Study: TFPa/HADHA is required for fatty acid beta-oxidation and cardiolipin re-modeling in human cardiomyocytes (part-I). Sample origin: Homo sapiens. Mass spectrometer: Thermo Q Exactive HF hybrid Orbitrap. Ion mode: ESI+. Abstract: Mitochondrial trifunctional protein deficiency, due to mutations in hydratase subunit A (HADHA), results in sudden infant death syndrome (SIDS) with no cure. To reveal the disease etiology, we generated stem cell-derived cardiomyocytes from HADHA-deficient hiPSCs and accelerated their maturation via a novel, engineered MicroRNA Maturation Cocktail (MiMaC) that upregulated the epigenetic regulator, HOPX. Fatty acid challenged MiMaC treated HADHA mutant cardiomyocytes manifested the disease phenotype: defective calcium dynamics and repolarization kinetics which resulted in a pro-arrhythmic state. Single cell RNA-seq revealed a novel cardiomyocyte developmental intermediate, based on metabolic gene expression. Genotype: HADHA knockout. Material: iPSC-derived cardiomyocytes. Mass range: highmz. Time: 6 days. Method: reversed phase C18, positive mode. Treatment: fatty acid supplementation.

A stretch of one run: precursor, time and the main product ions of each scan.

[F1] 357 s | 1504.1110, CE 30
81.0699 | 130 / 93.0698 | 109 / 95.0860 | 130 / 121.1013 | 93 / 294.3165 | 130 / 304.2052 | 113 / 361.2737 | 999 / 392.2925 | 516 / 611.5380 | 155 / 752.5580 | 121

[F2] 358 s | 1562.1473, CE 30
86.0964 | 426 / 146.9819 | 999 / 184.0736 | 577 / 304.1944 | 157 / 579.5334 | 174 / 601.5157 | 242 / 627.5324 | 230 / 751.5152 | 218 / 784.5869 | 599 / 810.5996 | 633

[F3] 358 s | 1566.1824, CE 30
86.0965 | 90 / 125.0001 | 35 / 144.9743 | 21 / 146.9819 | 31 / 184.0733 | 999 / 229.5920 | 18 / 304.2182 | 64 / 655.5605 | 20 / 788.6199 | 147 / 1162.2919 | 19

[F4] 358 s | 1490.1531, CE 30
86.0967 | 54 / 125.0001 | 38 / 184.0734 | 999 / 304.2058 | 44 / 762.6004 | 252 / 788.6144 | 11

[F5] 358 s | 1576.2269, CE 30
86.0964 | 116 / 124.9998 | 58 / 184.0734 | 999 / 185.0775 | 11 / 198.0892 | 11 / 304.2042 | 26 / 788.6163 | 174 / 1576.2346 | 75

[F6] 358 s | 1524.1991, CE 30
71.0729 | 12 / 86.0964 | 106 / 104.1069 | 12 / 125.0000 | 52 / 184.0734 | 999 / 198.0896 | 15 / 304.1965 | 14 / 655.5660 | 19 / 762.6000 | 186 / 1524.1980 | 75

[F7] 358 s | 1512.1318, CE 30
86.0963 | 270 / 146.9819 | 760 / 184.0728 | 295 / 304.2043 | 195 / 579.5353 | 77 / 601.5118 | 229 / 725.5078 | 284 / 784.5822 | 999 / 810.5960 | 65 / 1342.7141 | 63

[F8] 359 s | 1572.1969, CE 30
86.0964 | 527 / 146.9818 | 999 / 184.0734 | 686 / 304.2030 | 228 / 579.5344 | 187 / 601.5129 | 301 / 627.5306 | 285 / 725.5062 | 204 / 784.5862 | 593 / 810.5956 | 536

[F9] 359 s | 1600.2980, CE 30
86.0964 | 138 / 125.0000 | 65 / 146.9818 | 66 / 184.0735 | 999 / 185.0770 | 49 / 788.6221 | 53 / 789.6147 | 29 / 810.5938 | 29 / 811.6094 | 35 / 812.6507 | 34

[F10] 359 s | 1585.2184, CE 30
86.0967 | 137 / 124.9994 | 62 / 146.9819 | 106 / 184.0734 | 999 / 185.0765 | 50 / 304.2099 | 46 / 650.5801 | 42 / 788.6076 | 57 / 789.6176 | 46 / 811.6015 | 18

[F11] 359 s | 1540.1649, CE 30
86.0964 | 111 / 124.9996 | 27 / 146.9815 | 64 / 184.0733 | 999 / 304.2267 | 43 / 762.5969 | 25 / 788.6138 | 159 / 810.5898 | 50 / 811.6031 | 69 / 812.6044 | 59

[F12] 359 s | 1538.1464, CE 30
86.0964 | 402 / 146.9817 | 941 / 184.0736 | 262 / 304.2180 | 207 / 605.5513 | 258 / 627.5372 | 481 / 751.5247 | 317 / 784.5786 | 77 / 785.5826 | 79 / 810.5983 | 999

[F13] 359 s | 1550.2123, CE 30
86.0965 | 94 / 104.1071 | 15 / 124.9999 | 46 / 184.0734 | 999 / 198.0895 | 17 / 762.6002 | 121 / 788.6161 | 121 / 1550.2098 | 97

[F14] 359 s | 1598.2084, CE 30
86.0964 | 266 / 146.9818 | 627 / 184.0734 | 100 / 198.0887 | 57 / 304.2019 | 64 / 605.5477 | 144 / 627.5325 | 358 / 751.5259 | 284 / 810.5978 | 999 / 1598.2095 | 203

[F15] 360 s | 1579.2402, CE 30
86.0965 | 115 / 124.9999 | 54 / 184.0733 | 999 / 185.0769 | 180 / 186.0774 | 55 / 788.6099 | 33 / 789.6195 | 91 / 790.6234 | 101 / 791.6269 | 27 / 1579.2306 | 77

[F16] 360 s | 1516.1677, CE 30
72.0907 | 10 / 86.0966 | 75 / 124.9995 | 17 / 150.3436 | 10 / 184.0733 | 999 / 304.2043 | 64 / 392.0956 | 10 / 439.5020 | 11 / 712.9352 | 17 / 788.6163 | 205

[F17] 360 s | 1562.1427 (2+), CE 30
86.0964 | 300 / 146.9816 | 844 / 184.0732 | 575 / 304.2180 | 257 / 605.5480 | 159 / 627.5319 | 458 / 751.5248 | 354 / 810.5991 | 999 / 833.6509 | 144 / 1562.1287 | 178

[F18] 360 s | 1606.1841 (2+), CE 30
86.0965 | 312 / 146.9817 | 518 / 184.0737 | 583 / 304.1940 | 177 / 304.2348 | 108 / 627.5313 | 329 / 751.5219 | 230 / 788.6063 | 100 / 810.5977 | 999 / 1606.1962 | 189

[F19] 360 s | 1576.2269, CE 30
71.0730 | 12 / 86.0964 | 110 / 98.9842 | 10 / 104.1070 | 14 / 124.9998 | 55 / 184.0733 | 999 / 198.0889 | 14 / 788.6160 | 171 / 1576.2251 | 53

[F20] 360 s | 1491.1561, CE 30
86.0966 | 42 / 184.0732 | 999 / 271.8030 | 28 / 304.2097 | 155 / 402.7141 | 37 / 409.0849 | 29 / 702.4437 | 29 / 788.6165 | 47 / 789.6177 | 54 / 1152.5905 | 29

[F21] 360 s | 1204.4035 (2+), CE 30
86.0965 | 274 / 146.9818 | 816 / 605.5518 | 154 / 627.5320 | 406 / 628.5369 | 154 / 751.5233 | 386 / 752.5258 | 150 / 810.5978 | 999 / 811.6029 | 428 / 1599.2004 | 118

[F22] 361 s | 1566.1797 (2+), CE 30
86.0964 | 172 / 146.9819 | 182 / 184.0733 | 999 / 304.1978 | 118 / 304.2327 | 61 / 751.5213 | 58 / 788.6140 | 332 / 810.5985 | 194 / 811.6026 | 177 / 812.6026 | 97

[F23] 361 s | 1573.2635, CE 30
86.0965 | 150 / 124.9999 | 77 / 146.9814 | 107 / 184.0734 | 999 / 304.2216 | 45 / 784.5760 | 18 / 785.6144 | 33 / 788.6146 | 46 / 810.5900 | 45 / 811.6055 | 32

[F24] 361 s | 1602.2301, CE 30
86.0965 | 122 / 125.0001 | 60 / 146.9819 | 47 / 184.0735 | 999 / 185.0769 | 44 / 304.2223 | 18 / 788.6163 | 70 / 812.6059 | 18 / 814.6321 | 71 / 1602.2484 | 52

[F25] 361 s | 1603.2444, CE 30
86.0964 | 161 / 124.9998 | 68 / 146.9819 | 38 / 184.0734 | 999 / 185.0767 | 72 / 788.6140 | 40 / 789.6152 | 31 / 814.6308 | 31 / 815.6371 | 44 / 1603.2467 | 59

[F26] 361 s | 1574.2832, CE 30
86.0965 | 149 / 104.1069 | 29 / 125.0000 | 58 / 146.9818 | 44 / 184.0734 | 999 / 185.0768 | 73 / 198.0882 | 15 / 304.2225 | 29 / 788.6119 | 49 / 789.6181 | 43

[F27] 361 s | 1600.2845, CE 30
86.0965 | 191 / 124.9999 | 63 / 146.9818 | 204 / 184.0734 | 999 / 185.0768 | 62 / 627.5304 | 59 / 628.5345 | 55 / 810.5969 | 94 / 811.5983 | 124 / 812.6008 | 72

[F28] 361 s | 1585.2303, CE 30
86.0964 | 128 / 124.9996 | 59 / 146.9816 | 35 / 184.0734 | 999 / 185.0771 | 64 / 304.2172 | 36 / 788.6183 | 57 / 789.6172 | 47 / 797.6199 | 34 / 1585.2131 | 40

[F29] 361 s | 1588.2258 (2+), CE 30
86.0967 | 507 / 146.9821 | 194 / 184.0735 | 999 / 185.0769 | 90 / 198.0884 | 319 / 304.2004 | 193 / 504.3435 | 551 / 505.3482 | 142 / 506.3595 | 269 / 810.5986 | 380

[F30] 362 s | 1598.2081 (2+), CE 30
86.0965 | 314 / 146.9818 | 765 / 184.0736 | 67 / 198.0889 | 61 / 467.2562 | 50 / 605.5504 | 224 / 627.5320 | 508 / 751.5237 | 378 / 810.5985 | 999 / 1598.2094 | 442

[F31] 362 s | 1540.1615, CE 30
86.0965 | 132 / 125.0000 | 29 / 146.9815 | 112 / 184.0734 | 999 / 304.2005 | 65 / 629.5475 | 31 / 788.6171 | 165 / 810.5938 | 65 / 811.6050 | 111 / 812.6002 | 70

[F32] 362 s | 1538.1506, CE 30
86.0964 | 232 / 146.9817 | 425 / 184.0735 | 153 / 304.2182 | 162 / 568.0702 | 34 / 605.5464 | 141 / 627.5334 | 340 / 751.5255 | 288 / 810.4373 | 50 / 810.5979 | 999

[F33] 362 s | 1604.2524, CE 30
86.0965 | 143 / 124.9999 | 58 / 146.9816 | 35 / 184.0734 | 999 / 185.0771 | 116 / 198.0890 | 25 / 788.6166 | 29 / 789.6218 | 51 / 815.6369 | 49 / 1604.2433 | 63

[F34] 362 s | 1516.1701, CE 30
86.0963 | 73 / 125.0004 | 32 / 184.0735 | 999 / 185.0766 | 58 / 304.1914 | 20 / 304.2301 | 20 / 712.8141 | 12 / 788.6210 | 101 / 789.6189 | 97

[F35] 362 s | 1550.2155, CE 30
86.0965 | 125 / 124.9998 | 57 / 184.0734 | 999 / 185.0765 | 19 / 304.2166 | 55 / 386.6797 | 14 / 762.6030 | 115 / 788.6213 | 80 / 1376.5765 | 12 / 1550.2258 | 95

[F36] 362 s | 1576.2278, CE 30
86.0965 | 98 / 104.1070 | 13 / 124.9999 | 52 / 184.0734 | 999 / 198.0888 | 17 / 788.6162 | 176 / 1576.2212 | 60

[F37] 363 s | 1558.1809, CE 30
86.0965 | 79 / 125.0000 | 39 / 184.0734 | 999 / 304.2252 | 18 / 788.6168 | 275

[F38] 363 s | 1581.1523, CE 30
86.0965 | 444 / 146.9818 | 999 / 184.0734 | 961 / 185.0772 | 172 / 627.5309 | 358 / 628.5397 | 202 / 751.5289 | 224 / 752.5262 | 162 / 810.5992 | 900 / 811.6003 | 827

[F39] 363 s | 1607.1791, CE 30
86.0964 | 550 / 146.9817 | 999 / 184.0734 | 904 / 304.2143 | 164 / 627.5296 | 224 / 628.5314 | 212 / 751.5167 | 224 / 752.5229 | 141 / 810.5995 | 815 / 811.5997 | 740

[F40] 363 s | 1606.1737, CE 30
86.0963 | 293 / 146.9818 | 654 / 184.0734 | 808 / 185.0784 | 101 / 304.2157 | 188 / 605.5466 | 175 / 627.5315 | 320 / 751.5229 | 236 / 810.5974 | 999 / 836.6088 | 225

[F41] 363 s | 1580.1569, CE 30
86.0964 | 315 / 124.9999 | 65 / 146.9818 | 582 / 184.0734 | 999 / 185.0768 | 201 / 186.0778 | 90 / 605.5491 | 166 / 627.5319 | 387 / 751.5228 | 230 / 810.5981 | 860

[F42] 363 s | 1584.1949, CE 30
86.0965 | 100 / 124.9998 | 41 / 146.9817 | 21 / 184.0733 | 999 / 304.2009 | 31 / 788.6160 | 154 / 814.5116 | 64

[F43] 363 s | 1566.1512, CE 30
71.0855 | 138 / 81.0698 | 161 / 95.0853 | 161 / 184.0737 | 541 / 304.2191 | 184 / 341.3049 | 290 / 629.5496 | 587 / 630.5543 | 533 / 655.5648 | 999 / 656.5703 | 907

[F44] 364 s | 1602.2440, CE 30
86.0965 | 104 / 124.9998 | 55 / 146.9819 | 38 / 184.0734 | 999 / 185.0768 | 59 / 788.6180 | 84 / 789.6223 | 91 / 810.5997 | 39 / 814.6371 | 86 / 815.6407 | 88

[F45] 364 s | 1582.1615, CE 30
86.0965 | 460 / 146.9817 | 977 / 184.0735 | 895 / 304.2031 | 217 / 627.5319 | 214 / 628.5320 | 330 / 752.5331 | 272 / 810.5989 | 597 / 811.6017 | 999 / 812.6062 | 601

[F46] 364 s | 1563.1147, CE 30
120.9661 | 519 / 164.0082 | 450 / 184.0738 | 319 / 304.2002 | 191 / 341.3066 | 141 / 651.5314 | 421 / 652.5350 | 374 / 749.5042 | 202 / 792.5494 | 964 / 793.5551 | 999

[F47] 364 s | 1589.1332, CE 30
120.9658 | 564 / 164.0084 | 746 / 184.0733 | 999 / 629.5512 | 541 / 630.5519 | 478 / 678.5497 | 416 / 792.5482 | 470 / 793.5489 | 423 / 818.5660 | 456 / 819.5706 | 652

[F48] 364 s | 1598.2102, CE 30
86.0965 | 245 / 146.9817 | 598 / 184.0730 | 381 / 304.1959 | 214 / 605.5521 | 78 / 627.5302 | 276 / 712.3971 | 80 / 751.5172 | 277 / 810.5974 | 999 / 1598.1871 | 97

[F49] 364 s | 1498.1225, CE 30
131.0104 | 118 / 304.1976 | 706 / 310.6870 | 126 / 337.2733 | 466 / 341.3069 | 280 / 629.5535 | 999 / 630.5534 | 931 / 688.9958 | 150 / 712.7693 | 172 / 1196.3698 | 120

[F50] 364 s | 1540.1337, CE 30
71.0856 | 69 / 81.0699 | 73 / 93.0699 | 66 / 95.0857 | 86 / 109.1010 | 53 / 184.0735 | 76 / 341.3049 | 324 / 342.3079 | 117 / 629.5502 | 999 / 630.5532 | 902

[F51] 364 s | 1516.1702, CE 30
81.4981 | 59 / 167.7158 | 69 / 184.0736 | 999 / 304.1899 | 218 / 304.2304 | 141 / 328.6105 | 59 / 370.7111 | 63 / 713.2457 | 89 / 788.6107 | 233 / 789.6118 | 207

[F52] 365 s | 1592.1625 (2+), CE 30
123.9459 | 79 / 184.0738 | 588 / 304.1891 | 233 / 304.2294 | 181 / 651.5350 | 75 / 655.5673 | 999 / 680.5261 | 73 / 712.9538 | 123 / 914.2358 | 77 / 2187.7969 | 88

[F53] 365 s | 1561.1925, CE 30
86.0965 | 83 / 125.0000 | 33 / 184.0734 | 999 / 185.0767 | 161 / 186.0787 | 26 / 304.2229 | 79 / 712.6345 | 28 / 789.6249 | 121 / 790.6245 | 39 / 791.6210 | 66

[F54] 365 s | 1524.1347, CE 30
81.0700 | 152 / 95.0856 | 102 / 184.0733 | 117 / 304.2083 | 484 / 341.3058 | 277 / 380.9968 | 111 / 391.3211 | 193 / 613.5512 | 95 / 629.5494 | 999 / 655.5640 | 400

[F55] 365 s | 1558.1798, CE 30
86.0965 | 76 / 125.0000 | 47 / 184.0734 | 999 / 304.1873 | 12 / 304.2278 | 14 / 788.6163 | 191

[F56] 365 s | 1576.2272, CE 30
86.0965 | 115 / 98.9845 | 11 / 125.0000 | 64 / 184.0733 | 999 / 185.0768 | 68 / 198.0891 | 12 / 304.1978 | 32 / 712.9837 | 12 / 788.6175 | 78 / 789.6172 | 95

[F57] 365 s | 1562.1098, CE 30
88.0574 | 23 / 120.9661 | 198 / 164.0083 | 248 / 184.0733 | 97 / 304.2037 | 57 / 341.3062 | 34 / 629.5569 | 76 / 651.5323 | 484 / 749.5089 | 172 / 792.5509 | 999

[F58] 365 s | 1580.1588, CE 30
86.0966 | 398 / 146.9818 | 999 / 184.0733 | 623 / 304.2095 | 209 / 627.5306 | 321 / 628.5305 | 271 / 751.5154 | 244 / 752.5189 | 298 / 810.6025 | 767 / 811.5997 | 794

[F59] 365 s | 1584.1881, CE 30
86.0964 | 79 / 124.9997 | 27 / 167.9797 | 66 / 184.0733 | 999 / 304.2032 | 72 / 465.2356 | 50 / 530.2627 | 24 / 713.4190 | 20 / 788.6229 | 76 / 814.5173 | 523

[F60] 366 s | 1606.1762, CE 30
86.0965 | 371 / 146.9822 | 617 / 167.9796 | 226 / 184.0732 | 229 / 304.2289 | 161 / 653.5464 | 380 / 777.5397 | 136 / 810.5942 | 380 / 814.5338 | 999 / 836.6123 | 718

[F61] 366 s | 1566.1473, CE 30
71.0855 | 63 / 81.0698 | 105 / 91.0542 | 66 / 93.0699 | 109 / 95.0855 | 137 / 184.0737 | 163 / 304.2123 | 175 / 341.3058 | 318 / 629.5506 | 744 / 655.5663 | 999

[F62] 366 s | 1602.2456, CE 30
86.0964 | 203 / 89.2951 | 38 / 140.1925 | 40 / 146.9815 | 137 / 184.0734 | 999 / 304.2186 | 166 / 713.1625 | 56 / 751.5226 | 49 / 811.5876 | 57 / 1217.7991 | 44

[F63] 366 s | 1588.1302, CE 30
120.9662 | 700 / 164.0088 | 522 / 184.0736 | 628 / 304.2127 | 506 / 629.5471 | 530 / 651.5302 | 476 / 677.5467 | 362 / 775.5276 | 147 / 792.5573 | 644 / 818.5646 | 999

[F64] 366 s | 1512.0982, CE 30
81.0698 | 95 / 120.9661 | 548 / 164.0083 | 913 / 304.2292 | 155 / 341.3065 | 88 / 579.5323 | 135 / 651.5331 | 717 / 742.5347 | 797 / 749.5032 | 163 / 792.5519 | 999

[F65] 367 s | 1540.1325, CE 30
79.0543 | 34 / 81.0701 | 36 / 83.0858 | 19 / 85.1014 | 21 / 93.0699 | 48 / 95.0856 | 60 / 304.2145 | 54 / 341.3051 | 246 / 629.5496 | 999 / 770.5632 | 43

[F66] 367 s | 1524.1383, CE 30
109.6702 | 109 / 304.1997 | 402 / 341.3059 | 162 / 364.2589 | 100 / 391.3209 | 393 / 485.3777 | 82 / 523.6248 | 92 / 629.5511 | 999 / 712.5137 | 80 / 952.3383 | 95

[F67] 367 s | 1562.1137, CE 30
120.9665 | 356 / 151.5906 | 70 / 164.0084 | 417 / 304.2005 | 304 / 629.5459 | 89 / 651.5339 | 576 / 711.3287 | 140 / 749.5089 | 150 / 792.5542 | 999 / 1143.2587 | 95

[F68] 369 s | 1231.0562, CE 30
94.0647 | 38 / 101.1401 | 41 / 190.1779 | 37 / 224.8834 | 39 / 299.1077 | 38 / 304.2168 | 125 / 452.3794 | 48 / 588.5326 | 839 / 665.5112 | 999 / 978.4214 | 40

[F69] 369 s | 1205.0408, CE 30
71.0525 | 35 / 173.8250 | 34 / 304.2143 | 151 / 588.5324 | 999 / 599.4981 | 61 / 639.4963 | 936 / 671.6135 | 34 / 711.7245 | 39 / 757.3522 | 32 / 1123.7520 | 32

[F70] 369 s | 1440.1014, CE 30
81.9212 | 52 / 228.1977 | 55 / 304.1893 | 110 / 304.2288 | 140 / 362.7939 | 56 / 394.0901 | 59 / 579.5352 | 999 / 710.8691 | 77 / 818.5402 | 59 / 1277.9481 | 57

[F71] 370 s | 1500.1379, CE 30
81.0701 | 194 / 95.0855 | 296 / 97.1013 | 73 / 304.1972 | 239 / 363.2892 | 256 / 364.2621 | 86 / 391.3200 | 377 / 392.2936 | 88 / 605.5501 | 999 / 712.0527 | 92

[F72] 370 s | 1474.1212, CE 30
145.0571 | 125 / 304.2017 | 437 / 363.2905 | 99 / 391.3204 | 383 / 435.2160 | 116 / 579.5352 | 999

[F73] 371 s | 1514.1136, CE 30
95.0854 | 41 / 120.9662 | 319 / 164.0084 | 413 / 184.0735 | 41 / 304.1987 | 70 / 605.5483 | 191 / 627.5306 | 242 / 725.5049 | 142 / 768.3958 | 39 / 768.5518 | 999

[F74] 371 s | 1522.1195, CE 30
120.9661 | 547 / 164.0084 | 682 / 304.1973 | 214 / 605.5491 | 277 / 627.5285 | 435 / 635.5424 | 72 / 725.5026 | 239 / 733.5128 | 229 / 768.5504 | 999 / 776.5544 | 949

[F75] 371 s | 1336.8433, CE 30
158.0860 | 17 / 304.1891 | 16 / 304.2217 | 52 / 969.7025 | 86 / 970.6995 | 159 / 971.7106 | 255 / 985.3715 | 16 / 1133.7582 | 68 / 1283.2170 | 18 / 1336.8416 | 999

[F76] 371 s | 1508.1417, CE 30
81.0696 | 123 / 95.0856 | 128 / 107.0856 | 65 / 184.0736 | 201 / 266.2848 | 145 / 304.2255 | 142 / 363.2899 | 206 / 364.2614 | 368 / 391.3203 | 999 / 613.5485 | 209

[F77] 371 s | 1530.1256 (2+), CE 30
120.9660 | 321 / 164.0086 | 437 / 178.1986 | 99 / 304.2064 | 476 / 712.7200 | 146 / 733.5124 | 476 / 776.5551 | 999 / 790.5286 | 155 / 2006.0844 | 97 / 2430.2134 | 109

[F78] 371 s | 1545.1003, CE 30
124.9376 | 362 / 167.9800 | 534 / 184.0739 | 621 / 254.3311 | 108 / 304.2193 | 230 / 790.5322 | 999 / 791.5319 | 916 / 798.5320 | 492 / 799.5356 | 650 / 1374.6758 | 118

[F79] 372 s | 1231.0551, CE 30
97.1332 | 55 / 112.9053 | 64 / 135.9444 | 67 / 304.2276 | 172 / 351.1408 | 66 / 588.5340 | 932 / 665.5106 | 999 / 712.4446 | 84 / 835.8957 | 63

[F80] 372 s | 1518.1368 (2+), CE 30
97.1009 | 91 / 120.9664 | 97 / 164.0084 | 344 / 304.2178 | 371 / 605.5490 | 897 / 627.5267 | 86 / 631.5664 | 999 / 746.5594 | 107 / 768.5501 | 380 / 769.5422 | 139

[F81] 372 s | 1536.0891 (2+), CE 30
87.8340 | 23 / 167.9802 | 35 / 184.0734 | 100 / 304.1945 | 100 / 441.2325 | 70 / 605.5449 | 43 / 714.1888 | 65 / 790.5326 | 999 / 1536.0909 | 26 / 1876.3251 | 20

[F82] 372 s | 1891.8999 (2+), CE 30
120.9661 | 225 / 164.0083 | 477 / 304.2076 | 128 / 605.5495 | 346 / 627.5319 | 235 / 725.5081 | 134 / 768.5520 | 999 / 769.5532 | 416 / 776.5531 | 214 / 790.5305 | 232

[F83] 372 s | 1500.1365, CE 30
81.0700 | 125 / 83.0856 | 70 / 95.0856 | 131 / 97.1013 | 61 / 109.1012 | 68 / 135.1170 | 57 / 364.2615 | 176 / 391.3206 | 469 / 605.5502 | 999 / 613.5569 | 65

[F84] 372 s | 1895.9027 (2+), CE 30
120.9662 | 472 / 164.0085 | 522 / 304.2240 | 170 / 605.5527 | 475 / 627.5283 | 218 / 768.5520 | 999 / 769.5544 | 482 / 776.5558 | 511 / 777.5507 | 165 / 790.5335 | 320

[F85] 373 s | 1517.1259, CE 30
120.9661 | 730 / 164.0083 | 690 / 304.1989 | 752 / 605.5472 | 604 / 606.5480 | 578 / 629.5469 | 678 / 630.5505 | 274 / 768.5436 | 532 / 769.5547 | 870 / 770.5533 | 999

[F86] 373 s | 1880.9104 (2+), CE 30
120.9663 | 182 / 164.0080 | 248 / 304.2266 | 170 / 605.5508 | 999 / 606.5524 | 444 / 627.5337 | 150 / 725.5121 | 66 / 768.5513 | 605 / 769.5554 | 265 / 776.5582 | 63

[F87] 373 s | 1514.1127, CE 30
85.3912 | 25 / 120.9662 | 341 / 164.0083 | 531 / 184.0735 | 38 / 304.2093 | 55 / 441.2367 | 33 / 605.5504 | 254 / 627.5319 | 373 / 725.5091 | 175 / 768.5515 | 999

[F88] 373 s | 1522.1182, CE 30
120.9661 | 629 / 164.0083 | 785 / 304.2271 | 106 / 605.5498 | 309 / 627.5334 | 403 / 635.5389 | 128 / 725.5063 | 180 / 733.5123 | 246 / 768.5527 | 999 / 776.5554 | 719

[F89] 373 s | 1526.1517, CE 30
81.0697 | 115 / 95.0855 | 311 / 97.1009 | 99 / 109.1008 | 171 / 164.0080 | 192 / 304.1975 | 237 / 364.2610 | 205 / 391.3206 | 854 / 605.5482 | 999 / 631.5658 | 826

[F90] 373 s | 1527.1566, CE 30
81.0701 | 417 / 95.0857 | 432 / 184.0735 | 385 / 304.1997 | 456 / 391.3208 | 999 / 392.3258 | 459 / 605.5529 | 999 / 606.5510 | 677 / 631.5661 | 837 / 632.5659 | 898

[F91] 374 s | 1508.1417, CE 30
81.0699 | 92 / 93.0697 | 100 / 95.0856 | 123 / 184.0734 | 65 / 266.2844 | 64 / 304.2034 | 86 / 364.2617 | 386 / 391.3210 | 999 / 613.5547 | 138 / 754.5680 | 73

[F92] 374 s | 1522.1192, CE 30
120.9662 | 847 / 164.0082 | 999 / 605.5490 | 275 / 627.5360 | 324 / 628.5362 | 264 / 733.5082 | 247 / 768.5507 | 805 / 769.5544 | 734 / 776.5555 | 755 / 777.5587 | 640

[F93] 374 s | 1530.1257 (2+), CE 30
120.9660 | 258 / 164.0086 | 202 / 304.2105 | 238 / 605.5500 | 377 / 643.5667 | 381 / 733.5144 | 128 / 776.5565 | 999 / 784.5451 | 97 / 790.5309 | 98 / 791.5324 | 79

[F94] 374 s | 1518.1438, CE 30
81.0699 | 72 / 83.0857 | 70 / 97.1014 | 54 / 164.0081 | 75 / 184.0735 | 163 / 304.2082 | 193 / 605.5501 | 999 / 631.5650 | 993 / 712.5058 | 51 / 768.5552 | 118

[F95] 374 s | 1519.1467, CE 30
81.0698 | 318 / 95.0853 | 187 / 109.1009 | 154 / 120.9658 | 151 / 184.0730 | 497 / 304.2004 | 380 / 605.5500 | 940 / 606.5527 | 826 / 631.5673 | 991 / 632.5676 | 999

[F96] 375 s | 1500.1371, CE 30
81.0699 | 124 / 83.0855 | 47 / 95.0855 | 125 / 97.1015 | 65 / 121.1012 | 50 / 184.0732 | 78 / 364.2614 | 174 / 391.3206 | 456 / 605.5507 | 999 / 613.5569 | 72

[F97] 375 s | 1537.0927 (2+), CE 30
120.9662 | 58 / 167.9797 | 83 / 304.2227 | 205 / 441.2362 | 88 / 463.2218 | 66 / 712.6777 | 71 / 747.4953 | 70 / 790.3810 | 59 / 790.5321 | 955 / 791.5351 | 999

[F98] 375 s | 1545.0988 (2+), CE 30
167.9793 | 276 / 184.0736 | 515 / 185.9902 | 90 / 304.1908 | 128 / 304.2304 | 145 / 790.5312 | 993 / 791.5363 | 999 / 798.5347 | 491 / 799.5395 | 519 / 2264.2290 | 85

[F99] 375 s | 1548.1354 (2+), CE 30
120.9665 | 633 / 164.0088 | 568 / 304.2182 | 681 / 627.5302 | 255 / 759.5284 | 151 / 768.5480 | 999 / 776.5557 | 294 / 794.5651 | 493 / 802.5649 | 792 / 2550.8440 | 154

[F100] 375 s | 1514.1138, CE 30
120.9663 | 355 / 164.0083 | 489 / 304.2268 | 59 / 461.1702 | 38 / 605.5494 | 201 / 627.5325 | 328 / 648.2803 | 38 / 710.8823 | 37 / 725.5100 | 147 / 768.5510 | 999
